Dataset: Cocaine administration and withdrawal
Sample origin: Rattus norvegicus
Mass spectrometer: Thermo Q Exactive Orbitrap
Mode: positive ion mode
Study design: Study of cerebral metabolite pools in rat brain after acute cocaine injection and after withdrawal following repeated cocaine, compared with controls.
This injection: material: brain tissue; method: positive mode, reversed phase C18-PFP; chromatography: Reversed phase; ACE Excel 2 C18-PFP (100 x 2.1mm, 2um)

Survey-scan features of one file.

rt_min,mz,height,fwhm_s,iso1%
3.18,540.2,4.4e4,2,35
3.18,634.3,4.2e4,4,-
3.18,277.1,3.4e4,4,-
3.18,845.1,3.4e4,7,-
3.18,910.8,3.3e4,2,-
3.18,561.6,3.2e4,4,-
3.18,930.7,3.1e4,5,-
3.19,751.4,6.0e4,5,-
3.19,967.2,4.3e4,3,-
3.19,848.2,4.0e4,3,-
3.19,749.1,4.0e4,4,-
3.19,724.7,3.6e4,3,-
3.19,677.1,3.3e4,6,-
3.20,736.4,1.0e5,2,-
3.20,249.2,7.7e4,4,-
3.20,187.0,6.4e4,20,-
3.20,981.6,6.1e4,3,52
3.20,826.9,5.2e4,4,-
3.20,825.8,4.1e4,4,-
3.20,688.3,3.9e4,2,-
3.20,712.0,3.8e4,2,-
3.20,859.3,3.8e4,2,-
3.20,988.7,3.3e4,3,-
3.20,974.6,3.4e4,6,-
3.20,690.6,3.2e4,5,-
3.20,820.7,3.1e4,6,-
3.21,319.3,9.2e4,2,32
3.21,583.4,8.0e4,5,-
3.21,839.4,4.4e4,2,-
3.21,755.5,4.3e4,3,-
3.21,359.3,3.7e4,3,-
3.21,912.8,3.1e4,5,-
3.22,263.3,8.3e4,2,25
3.22,792.5,7.4e4,3,-
3.22,816.4,6.0e4,2,-
3.22,773.6,5.6e4,2,-
3.22,588.2,5.6e4,3,-
3.22,961.9,4.3e4,2,-
3.22,641.4,3.7e4,6,-
3.22,977.5,3.1e4,7,-
3.22,850.0,3.0e4,4,-
3.22,815.8,1.2e5,2,-
3.22,912.1,6.9e4,3,-
3.22,915.9,6.3e4,3,-
3.22,793.0,6.2e4,3,-
3.22,809.6,5.2e4,5,-
3.22,232.1,4.9e4,3,-
3.22,890.7,4.8e4,2,-
3.22,515.9,4.0e4,3,-
3.22,377.6,3.9e4,3,-
3.22,592.4,3.2e4,5,-
3.23,732.4,6.4e4,4,-
3.23,723.3,6.3e4,6,60
3.23,583.8,5.8e4,5,-
3.23,587.7,5.4e4,2,-
3.23,907.3,5.0e4,8,92
3.23,917.8,4.4e4,6,-
3.23,914.9,4.2e4,4,-
3.23,361.2,3.4e4,2,-
3.23,645.3,3.2e4,5,-
3.23,966.7,3.1e4,5,-
3.24,785.4,1.3e5,2,48
3.24,698.5,7.7e4,3,-
3.24,905.6,4.3e4,12,-
3.24,621.2,3.8e4,3,-
3.24,362.2,3.8e4,3,-
3.24,878.8,3.7e4,4,-
3.24,678.6,3.2e4,7,-
3.24,881.7,3.1e4,6,-
3.24,935.2,3.1e4,3,-
3.25,705.8,1.1e5,2,-
3.25,940.9,1.0e5,2,42
3.25,809.2,6.6e4,4,-
3.25,904.2,6.1e4,7,-
3.25,938.6,5.8e4,3,-
3.25,729.5,5.5e4,4,-
3.25,771.1,4.8e4,5,-
3.25,788.5,4.0e4,2,-
3.25,604.4,3.7e4,7,-
3.25,947.5,3.4e4,3,-
3.25,705.0,3.3e4,7,-
3.25,892.5,1.1e5,3,-
3.25,706.3,1.1e5,3,-
3.25,495.3,4.9e4,2,-
3.25,672.5,4.4e4,3,-
3.25,496.2,4.3e4,2,-
3.25,923.5,3.9e4,3,66
3.26,95.8,1.0e5,6,-
3.26,897.8,7.9e4,4,-
3.26,911.7,6.2e4,6,-
3.26,725.1,5.1e4,4,-
3.26,811.3,4.7e4,3,-
3.26,720.7,4.7e4,3,-
3.26,669.4,4.2e4,3,-
3.26,728.8,3.6e4,2,-
3.27,994.3,1.3e5,4,-
3.27,893.0,1.2e5,3,-
3.27,718.4,8.4e4,2,-
3.27,714.3,7.1e4,5,-
3.27,607.2,5.1e4,3,53
3.27,315.2,4.9e4,3,-
3.27,804.2,4.8e4,2,48
3.27,796.4,4.1e4,3,-
3.27,727.2,4.1e4,5,-
3.27,968.7,3.7e4,4,-
3.27,634.9,3.1e4,10,-
3.27,550.4,3.1e4,3,-
3.27,316.2,3.1e4,2,-
3.27,746.1,8.9e4,2,-
3.27,790.5,6.4e4,3,-
3.27,714.9,4.9e4,4,-
3.27,969.1,4.5e4,5,-
3.27,749.7,4.4e4,2,-
3.27,713.7,3.5e4,5,-
3.28,688.8,6.6e4,3,35
3.28,860.1,4.4e4,3,-
3.28,819.8,3.7e4,5,-
3.28,834.7,3.1e4,4,76
3.29,747.8,3.3e4,2,-
3.29,840.6,3.2e4,9,-
3.29,143.2,3.0e4,24,-
3.29,903.0,1.3e5,2,-
3.29,192.2,1.0e5,2,23
3.29,194.0,9.2e4,3,-
3.29,900.8,8.8e4,3,-
3.29,177.0,4.2e4,20,-
3.29,209.2,3.8e4,27,-
3.30,730.8,4.9e4,2,-
3.30,749.2,3.3e4,3,-
3.31,731.2,7.9e4,3,-
3.31,248.1,6.2e4,2,-
3.31,732.9,5.8e4,3,-
3.31,213.0,4.3e4,14,-
3.31,621.6,4.2e4,4,-
3.31,822.6,3.8e4,3,-
3.31,767.4,3.7e4,4,-
3.31,879.7,3.4e4,1,-
3.31,296.3,3.1e4,3,-
3.32,743.8,7.6e4,2,44
3.32,303.3,6.4e4,2,-
3.32,903.8,6.0e4,8,-
3.32,764.0,4.8e4,3,55
3.32,532.4,3.3e4,3,-
3.32,218.2,8.2e4,2,-
3.32,832.2,5.8e4,5,-
3.32,803.5,4.2e4,3,-
3.32,797.5,4.2e4,2,-
3.33,917.9,7.4e4,2,62
3.33,338.3,3.5e4,2,-
3.34,762.1,5.3e4,4,48
3.34,462.3,4.0e4,2,-
3.34,463.4,3.6e4,1,41
3.34,939.2,3.6e4,2,70
3.34,808.1,3.6e4,5,-
3.34,540.4,3.2e4,2,-
3.34,636.6,1.0e5,2,22
3.34,752.9,9.4e4,5,-
3.34,769.7,5.8e4,3,-
3.34,728.0,5.2e4,4,-
3.34,141.2,4.3e4,21,-
3.34,819.2,3.3e4,3,-
3.34,934.0,3.3e4,4,73
3.34,649.2,3.3e4,3,-
3.34,786.3,3.1e4,4,-
3.35,818.7,6.7e4,4,-
3.35,768.8,6.6e4,3,-
3.35,278.1,6.2e4,2,-
3.35,813.6,4.6e4,3,-
3.35,867.6,3.9e4,2,-
3.36,150.3,1.4e5,3,-
3.36,214.0,6.5e4,4,-
3.36,280.2,6.1e4,3,-
3.36,783.6,4.4e4,5,-
3.36,682.4,3.9e4,3,-
3.36,842.7,3.1e4,11,-
3.36,813.9,6.8e4,5,-
3.36,702.5,4.1e4,3,-
3.36,903.1,3.2e4,2,-
3.37,788.8,1.3e5,2,-
3.37,197.0,1.1e5,4,-
3.37,924.5,1.1e5,3,41
3.37,707.5,6.6e4,3,-
3.37,702.9,5.8e4,3,-
3.37,864.4,4.1e4,2,-
3.37,343.2,3.5e4,2,-
3.37,802.1,3.4e4,7,-
3.37,800.2,3.3e4,5,-
3.37,317.2,3.2e4,3,-
3.37,831.6,3.2e4,8,-
3.38,802.4,8.0e4,3,-
3.38,378.0,5.6e4,2,-
3.38,803.8,5.3e4,4,59
3.38,859.5,4.8e4,3,-
3.38,789.3,4.8e4,5,-
3.38,895.1,3.3e4,4,-
3.38,656.7,3.2e4,5,-
3.39,896.2,9.3e4,3,50
3.39,839.1,9.0e4,3,48
3.39,795.2,7.9e4,2,-
3.39,645.2,7.5e4,3,-
